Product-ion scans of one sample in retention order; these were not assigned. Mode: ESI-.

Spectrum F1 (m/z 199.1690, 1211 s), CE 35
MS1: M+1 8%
weak (≤ 5 %): 78.957, 102.008, 126.008, 136.891, 137.096, 147.843, 154.004, 155.107, 155.142, 156.018, 172.012, 172.026, 180.955
medium (5–25 %): 154.959, 181.998
strong (> 25 %): 199.169

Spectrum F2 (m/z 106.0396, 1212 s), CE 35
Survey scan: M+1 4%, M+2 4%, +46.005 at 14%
medium (5–25 %): 64.018, 65.013
strong (> 25 %): 106.040

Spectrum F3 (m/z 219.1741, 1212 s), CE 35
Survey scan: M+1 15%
weak (≤ 5 %): 65.997, 77.013, 78.957, 94.992, 106.003, 124.997, 136.013, 136.998, 138.933, 149.982, 157.998, 176.008, 193.026, 201.988
medium (5–25 %): 148.998
strong (> 25 %): 219.174

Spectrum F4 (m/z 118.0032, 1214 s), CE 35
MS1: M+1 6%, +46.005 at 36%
weak (≤ 5 %): 56.994, 59.012, 73.028, 73.999, 74.023, 74.031, 78.957, 84.896, 91.029, 101.922
medium (5–25 %): 65.997, 94.992
strong (> 25 %): 118.003

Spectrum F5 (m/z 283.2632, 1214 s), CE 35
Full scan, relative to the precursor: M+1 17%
weak (≤ 5 %): 93.952, 135.944, 166.054, 256.037, 259.904
strong (> 25 %): 283.263

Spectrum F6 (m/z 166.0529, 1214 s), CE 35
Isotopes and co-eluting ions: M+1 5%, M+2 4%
weak (≤ 5 %): 81.960, 125.035, 141.019
medium (5–25 %): 65.997, 81.952, 125.096, 140.993, 153.005
strong (> 25 %): 97.987, 124.998

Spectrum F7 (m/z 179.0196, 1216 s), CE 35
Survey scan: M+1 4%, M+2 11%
weak (≤ 5 %): 161.993
medium (5–25 %): 93.008, 108.019, 152.009, 179.022
strong (> 25 %): 65.013, 65.997, 109.003, 136.014

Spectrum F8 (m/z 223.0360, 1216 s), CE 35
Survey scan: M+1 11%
weak (≤ 5 %): 196.025
medium (5–25 %): 126.008, 156.942, 168.030, 223.037
strong (> 25 %): 153.019, 180.030, 206.009

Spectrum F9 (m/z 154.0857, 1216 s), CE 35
weak (≤ 5 %): 92.876, 114.951
medium (5–25 %): 65.997, 69.008, 74.992, 83.024, 110.034, 111.080, 112.014, 112.039, 124.998, 126.099, 127.014, 127.998, 135.943
strong (> 25 %): 111.018, 136.998, 154.086

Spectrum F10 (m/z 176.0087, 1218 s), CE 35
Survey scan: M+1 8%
weak (≤ 5 %): 134.034, 148.014, 157.909, 158.910
medium (5–25 %): 65.997, 90.008, 105.008, 121.987, 133.003, 149.982, 158.923, 167.992
strong (> 25 %): 77.013, 78.958, 121.003, 148.998, 176.009

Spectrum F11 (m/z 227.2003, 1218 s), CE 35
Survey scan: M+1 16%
weak (≤ 5 %): 59.012, 65.997, 98.974, 101.928, 128.939, 157.999, 172.015, 183.029
strong (> 25 %): 227.201

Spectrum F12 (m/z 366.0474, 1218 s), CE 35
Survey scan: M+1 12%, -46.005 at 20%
weak (≤ 5 %): 179.021, 226.032, 268.040, 297.704, 308.685
medium (5–25 %): 166.053, 190.014, 205.026, 206.009, 246.052, 321.025, 339.039, 349.022
strong (> 25 %): 180.030, 295.047, 322.058, 323.043, 366.048

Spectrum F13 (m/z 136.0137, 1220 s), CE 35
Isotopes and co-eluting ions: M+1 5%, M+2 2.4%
weak (≤ 5 %): 109.003
medium (5–25 %): 65.013, 93.008
strong (> 25 %): 65.997, 109.941, 136.014

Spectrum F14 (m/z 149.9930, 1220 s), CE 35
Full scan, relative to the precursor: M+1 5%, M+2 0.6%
weak (≤ 5 %): 97.987, 107.006, 108.019, 133.997
medium (5–25 %): 121.998, 136.015
strong (> 25 %): 106.003, 149.993

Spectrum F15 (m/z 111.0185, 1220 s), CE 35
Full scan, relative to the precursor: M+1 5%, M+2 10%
weak (≤ 5 %): 67.017, 67.029, 68.013, 81.044, 83.012, 83.049, 93.000
strong (> 25 %): 111.018

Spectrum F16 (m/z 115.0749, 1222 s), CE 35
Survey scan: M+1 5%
weak (≤ 5 %): 69.033, 71.012, 72.044, 73.039, 74.023, 74.992, 87.055, 89.013, 96.976, 97.028, 98.023
medium (5–25 %): 59.012, 71.049
strong (> 25 %): 115.075

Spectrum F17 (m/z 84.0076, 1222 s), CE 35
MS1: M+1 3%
strong (> 25 %): 54.253, 57.156, 58.693, 84.008

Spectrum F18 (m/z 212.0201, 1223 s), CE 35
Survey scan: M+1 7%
weak (≤ 5 %): 65.997, 88.005, 118.003, 142.003, 145.014
medium (5–25 %): 114.008, 139.016, 169.014
strong (> 25 %): 185.009, 212.020

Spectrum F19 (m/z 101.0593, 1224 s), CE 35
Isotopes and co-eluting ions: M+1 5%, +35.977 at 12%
weak (≤ 5 %): 57.033, 58.028, 60.008, 73.028, 99.041
medium (5–25 %): 56.994, 60.992
strong (> 25 %): 101.059

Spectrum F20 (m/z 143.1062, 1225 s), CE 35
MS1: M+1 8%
weak (≤ 5 %): 59.012, 71.012, 71.049, 73.028, 83.049, 97.064, 99.044, 99.080, 100.002, 100.075, 115.038, 125.060
medium (5–25 %): 99.924
strong (> 25 %): 143.106

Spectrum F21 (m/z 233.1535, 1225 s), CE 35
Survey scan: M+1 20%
weak (≤ 5 %): 56.003, 83.049, 136.013, 141.138, 144.137, 144.184, 147.151, 190.015, 206.009
medium (5–25 %): 214.923
strong (> 25 %): 233.154

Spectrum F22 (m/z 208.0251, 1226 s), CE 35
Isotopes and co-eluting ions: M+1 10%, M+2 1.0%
weak (≤ 5 %): 126.008, 190.014, 206.010
medium (5–25 %): 153.019, 165.019, 180.030
strong (> 25 %): 179.022, 208.025

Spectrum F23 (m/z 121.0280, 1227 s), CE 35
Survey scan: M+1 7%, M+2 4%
medium (5–25 %): 65.997, 93.033, 94.028
strong (> 25 %): 94.992, 121.028

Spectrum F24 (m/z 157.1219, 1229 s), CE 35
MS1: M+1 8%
weak (≤ 5 %): 102.008, 113.059, 113.096, 130.003
medium (5–25 %): 90.970
strong (> 25 %): 157.122

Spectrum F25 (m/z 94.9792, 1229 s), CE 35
strong (> 25 %): 76.969, 94.979

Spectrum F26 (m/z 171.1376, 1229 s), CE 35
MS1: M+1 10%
weak (≤ 5 %): 59.012, 86.023, 89.013, 96.959, 99.080, 109.064, 111.080, 125.096, 127.111, 130.085, 142.963, 144.055, 145.014, 152.926, 153.090
medium (5–25 %): 127.075, 144.019
strong (> 25 %): 171.138

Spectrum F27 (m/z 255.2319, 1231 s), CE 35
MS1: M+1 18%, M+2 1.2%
weak (≤ 5 %): 236.906
strong (> 25 %): 255.232

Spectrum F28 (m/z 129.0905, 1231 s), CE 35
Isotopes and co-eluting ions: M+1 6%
weak (≤ 5 %): 57.033, 58.028, 73.028, 79.002, 83.049, 85.028, 86.060, 88.039, 100.003, 101.070, 110.939, 111.938, 112.039
medium (5–25 %): 59.012, 85.064, 111.044
strong (> 25 %): 129.091

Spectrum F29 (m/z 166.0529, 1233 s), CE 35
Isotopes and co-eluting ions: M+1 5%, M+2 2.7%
weak (≤ 5 %): 68.994, 80.964, 97.003, 150.008
strong (> 25 %): 79.956, 166.053

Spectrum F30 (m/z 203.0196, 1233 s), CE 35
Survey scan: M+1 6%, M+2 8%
weak (≤ 5 %): 65.013, 65.997, 137.939
medium (5–25 %): 89.013, 105.008, 132.019, 148.014, 148.998, 160.014, 203.020
strong (> 25 %): 77.013, 121.003, 133.003, 176.009

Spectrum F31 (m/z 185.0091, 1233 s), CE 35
weak (≤ 5 %): 97.064, 109.940, 122.966, 130.003, 140.977, 141.127, 157.014
medium (5–25 %): 60.992, 65.997, 102.008, 141.019, 141.090, 142.003, 157.998
strong (> 25 %): 65.013, 114.008, 135.944, 185.009

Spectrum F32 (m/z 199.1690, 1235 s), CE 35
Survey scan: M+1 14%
weak (≤ 5 %): 61.084, 78.957, 101.013, 102.008, 111.080, 117.007, 126.008, 137.095, 154.004, 155.106, 156.019, 166.078, 172.014, 183.002
medium (5–25 %): 154.958, 181.998
strong (> 25 %): 199.169

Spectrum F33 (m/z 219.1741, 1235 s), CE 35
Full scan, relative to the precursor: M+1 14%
weak (≤ 5 %): 65.997, 77.013, 78.936, 78.957, 94.991, 106.003, 124.998, 133.965, 136.014, 148.998, 149.981, 157.998, 176.009, 176.992, 193.026, 200.902, 201.987
strong (> 25 %): 219.174

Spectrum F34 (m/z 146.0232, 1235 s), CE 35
weak (≤ 5 %): 61.987, 78.919, 85.028, 87.007, 87.022, 87.995, 102.033, 119.024
medium (5–25 %): 65.997, 118.028
strong (> 25 %): 146.023

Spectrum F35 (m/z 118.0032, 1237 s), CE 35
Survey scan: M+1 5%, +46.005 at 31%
weak (≤ 5 %): 59.012, 65.013, 73.028, 74.031, 78.957, 91.029
medium (5–25 %): 65.997, 94.992
strong (> 25 %): 118.003

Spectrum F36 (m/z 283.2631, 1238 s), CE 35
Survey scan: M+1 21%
weak (≤ 5 %): 135.943, 158.010, 166.053, 192.927
strong (> 25 %): 283.263

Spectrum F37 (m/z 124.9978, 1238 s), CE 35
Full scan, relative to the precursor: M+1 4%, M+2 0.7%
weak (≤ 5 %): 81.008, 97.039
strong (> 25 %): 124.998

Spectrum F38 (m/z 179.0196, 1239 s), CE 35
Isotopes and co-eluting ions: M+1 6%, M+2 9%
weak (≤ 5 %): 94.992, 152.009, 161.993
medium (5–25 %): 93.008, 108.019, 179.022
strong (> 25 %): 65.013, 65.997, 109.003, 136.014

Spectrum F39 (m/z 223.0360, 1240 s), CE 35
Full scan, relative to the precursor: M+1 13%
weak (≤ 5 %): 196.026
medium (5–25 %): 126.008, 156.942, 168.030, 223.037
strong (> 25 %): 153.019, 180.030, 206.010

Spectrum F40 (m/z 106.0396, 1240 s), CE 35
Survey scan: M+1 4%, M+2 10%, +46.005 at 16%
weak (≤ 5 %): 65.997
medium (5–25 %): 64.018, 65.013
strong (> 25 %): 106.040

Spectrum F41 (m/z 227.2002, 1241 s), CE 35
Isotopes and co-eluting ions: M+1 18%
weak (≤ 5 %): 65.012, 101.928, 102.009, 117.008, 128.938, 137.939, 140.008, 156.031, 172.013, 183.030, 185.835, 186.903
strong (> 25 %): 227.201

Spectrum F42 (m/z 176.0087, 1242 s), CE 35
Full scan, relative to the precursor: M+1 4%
weak (≤ 5 %): 59.067, 68.931, 85.929, 103.083, 131.900
medium (5–25 %): 65.997, 90.008, 105.008, 133.003, 149.982, 158.908, 158.924, 167.992
strong (> 25 %): 77.013, 78.958, 121.003, 148.998, 176.009

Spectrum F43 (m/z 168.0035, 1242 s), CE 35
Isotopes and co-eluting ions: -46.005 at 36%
weak (≤ 5 %): 125.034, 153.005, 168.004
medium (5–25 %): 65.997, 81.952, 125.096, 140.993
strong (> 25 %): 97.987, 124.998

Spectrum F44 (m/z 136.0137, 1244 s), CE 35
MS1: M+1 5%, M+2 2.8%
weak (≤ 5 %): 109.003
medium (5–25 %): 65.013, 93.008
strong (> 25 %): 65.997, 109.941, 136.014

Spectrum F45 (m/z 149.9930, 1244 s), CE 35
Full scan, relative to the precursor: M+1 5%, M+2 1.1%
weak (≤ 5 %): 97.987, 136.015
medium (5–25 %): 121.998
strong (> 25 %): 106.003, 149.993

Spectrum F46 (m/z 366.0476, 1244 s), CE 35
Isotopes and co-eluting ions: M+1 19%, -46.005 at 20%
weak (≤ 5 %): 103.968, 198.980
medium (5–25 %): 154.957, 166.052, 190.014, 226.033, 246.052, 280.035, 305.030, 321.027, 322.060, 348.864
strong (> 25 %): 180.030, 205.026, 295.048, 323.044, 349.023, 366.048

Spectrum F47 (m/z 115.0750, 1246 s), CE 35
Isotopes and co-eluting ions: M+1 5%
weak (≤ 5 %): 59.012, 69.010, 72.044, 73.039, 74.023, 74.992, 87.055, 89.013, 96.976, 97.028, 97.039, 97.064, 98.023
medium (5–25 %): 71.012, 71.049
strong (> 25 %): 115.075

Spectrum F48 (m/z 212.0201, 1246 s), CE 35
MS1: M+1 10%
weak (≤ 5 %): 65.997, 88.005, 118.003, 142.003
medium (5–25 %): 114.008, 139.016, 169.014
strong (> 25 %): 185.009, 212.020

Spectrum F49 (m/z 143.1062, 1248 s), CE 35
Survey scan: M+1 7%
weak (≤ 5 %): 59.012, 71.012, 71.049, 73.028, 83.048, 85.028, 97.064, 99.044, 99.080, 99.924, 100.002, 115.038, 125.059
strong (> 25 %): 143.106

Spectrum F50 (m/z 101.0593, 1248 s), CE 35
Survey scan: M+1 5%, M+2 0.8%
weak (≤ 5 %): 58.028, 60.008, 73.028, 73.039, 99.041
medium (5–25 %): 56.994, 60.992
strong (> 25 %): 101.059

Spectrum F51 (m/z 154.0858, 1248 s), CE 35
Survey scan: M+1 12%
weak (≤ 5 %): 111.044
medium (5–25 %): 65.997, 109.940, 112.014, 112.039, 114.950, 126.054, 127.013, 127.997, 135.944
strong (> 25 %): 83.024, 111.019, 136.998, 154.086

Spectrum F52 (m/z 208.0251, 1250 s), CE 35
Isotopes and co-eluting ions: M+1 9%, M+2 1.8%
weak (≤ 5 %): 126.008, 181.014, 190.014, 206.009
medium (5–25 %): 153.019, 165.019, 180.030
strong (> 25 %): 179.022, 208.025

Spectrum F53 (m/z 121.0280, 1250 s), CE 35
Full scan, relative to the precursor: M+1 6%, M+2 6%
weak (≤ 5 %): 93.033
medium (5–25 %): 65.997, 94.028
strong (> 25 %): 94.992, 121.028

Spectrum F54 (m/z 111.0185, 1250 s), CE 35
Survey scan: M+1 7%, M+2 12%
weak (≤ 5 %): 65.997, 67.017, 68.013, 81.044, 82.898, 83.049, 93.000
strong (> 25 %): 111.018

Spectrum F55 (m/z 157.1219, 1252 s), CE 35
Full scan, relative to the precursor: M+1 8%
weak (≤ 5 %): 102.008, 113.059, 130.003
medium (5–25 %): 90.970
strong (> 25 %): 157.122

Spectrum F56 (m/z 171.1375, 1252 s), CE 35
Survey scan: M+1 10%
weak (≤ 5 %): 59.012, 66.885, 71.049, 83.049, 89.013, 99.080, 111.080, 116.024, 125.096, 127.111, 142.964, 144.019, 152.926, 153.091
medium (5–25 %): 96.959, 127.075
strong (> 25 %): 171.138

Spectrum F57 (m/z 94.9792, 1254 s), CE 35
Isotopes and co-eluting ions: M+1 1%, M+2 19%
strong (> 25 %): 76.969, 94.979

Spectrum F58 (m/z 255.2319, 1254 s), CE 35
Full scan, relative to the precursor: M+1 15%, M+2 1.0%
weak (≤ 5 %): 236.907
strong (> 25 %): 255.232

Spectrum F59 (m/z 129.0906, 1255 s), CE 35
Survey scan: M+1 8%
weak (≤ 5 %): 57.033, 58.028, 83.049, 85.028, 86.060, 87.055, 88.039, 101.070, 110.939, 111.044, 111.938, 112.039
medium (5–25 %): 59.012, 85.065
strong (> 25 %): 129.091

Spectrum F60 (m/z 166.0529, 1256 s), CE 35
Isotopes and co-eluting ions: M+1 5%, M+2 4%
weak (≤ 5 %): 68.994, 80.964
strong (> 25 %): 79.956, 166.053

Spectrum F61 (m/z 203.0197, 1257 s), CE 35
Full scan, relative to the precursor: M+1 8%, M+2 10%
weak (≤ 5 %): 65.997, 116.024, 117.008, 135.943, 137.939, 148.014
medium (5–25 %): 77.013, 89.013, 105.008, 132.019, 148.998, 160.014, 203.021
strong (> 25 %): 121.003, 133.003, 176.009

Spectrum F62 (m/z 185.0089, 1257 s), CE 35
weak (≤ 5 %): 97.064, 109.941, 122.966, 130.003, 140.976, 141.127, 157.014
medium (5–25 %): 60.992, 65.997, 102.008, 141.019, 141.090, 142.003, 157.998
strong (> 25 %): 65.013, 114.008, 135.943, 185.009

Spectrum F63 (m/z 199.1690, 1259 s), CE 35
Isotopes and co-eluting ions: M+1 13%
weak (≤ 5 %): 78.957, 126.008, 154.003, 155.107, 155.143, 172.013, 173.009, 180.955
medium (5–25 %): 154.958, 181.998
strong (> 25 %): 199.169

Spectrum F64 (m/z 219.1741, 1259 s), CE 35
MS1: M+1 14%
weak (≤ 5 %): 65.997, 66.926, 67.013, 78.957, 86.047, 106.003, 121.003, 124.998, 135.943, 136.014, 148.013, 148.997, 149.981, 176.009, 183.972, 200.902, 201.989
strong (> 25 %): 219.174

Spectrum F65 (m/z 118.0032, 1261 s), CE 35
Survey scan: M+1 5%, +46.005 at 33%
weak (≤ 5 %): 50.030, 59.012, 72.052, 73.028, 74.023, 74.031, 91.029, 100.924
medium (5–25 %): 65.997, 94.992
strong (> 25 %): 118.003

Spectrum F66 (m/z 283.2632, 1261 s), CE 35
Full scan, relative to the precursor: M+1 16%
weak (≤ 5 %): 60.043, 66.002, 135.944, 153.093, 166.053, 221.156, 256.922
strong (> 25 %): 283.263

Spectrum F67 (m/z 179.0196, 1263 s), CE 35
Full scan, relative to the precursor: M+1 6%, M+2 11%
weak (≤ 5 %): 93.008
medium (5–25 %): 108.019, 152.009, 179.022
strong (> 25 %): 65.013, 65.997, 109.003, 136.014

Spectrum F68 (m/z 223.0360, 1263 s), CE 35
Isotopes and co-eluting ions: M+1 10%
weak (≤ 5 %): 196.025
medium (5–25 %): 126.008, 156.942, 168.030, 223.037
strong (> 25 %): 153.019, 180.030, 206.009

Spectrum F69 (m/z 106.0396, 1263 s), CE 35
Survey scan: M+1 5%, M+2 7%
weak (≤ 5 %): 65.997
medium (5–25 %): 64.018, 65.013
strong (> 25 %): 106.040

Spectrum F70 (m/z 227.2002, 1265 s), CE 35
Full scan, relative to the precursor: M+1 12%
weak (≤ 5 %): 54.995, 81.910, 128.939, 172.013, 184.025, 195.114, 201.004, 208.933
strong (> 25 %): 227.201

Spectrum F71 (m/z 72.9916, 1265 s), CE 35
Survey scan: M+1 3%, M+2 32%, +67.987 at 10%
weak (≤ 5 %): 55.188
strong (> 25 %): 72.992

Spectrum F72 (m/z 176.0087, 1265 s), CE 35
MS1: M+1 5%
weak (≤ 5 %): 50.002, 78.016, 133.064, 136.939, 152.071, 158.911
medium (5–25 %): 65.997, 90.008, 105.008, 133.002, 149.982, 158.924, 167.992
strong (> 25 %): 77.013, 78.958, 121.003, 148.998, 176.009

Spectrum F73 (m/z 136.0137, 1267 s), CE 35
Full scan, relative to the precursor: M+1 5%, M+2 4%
weak (≤ 5 %): 109.003
medium (5–25 %): 65.013, 93.008
strong (> 25 %): 65.997, 109.940, 136.014

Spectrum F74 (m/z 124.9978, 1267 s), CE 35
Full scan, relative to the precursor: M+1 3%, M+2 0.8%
weak (≤ 5 %): 81.008, 81.877
strong (> 25 %): 124.998

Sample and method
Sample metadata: blank injection
MassIVE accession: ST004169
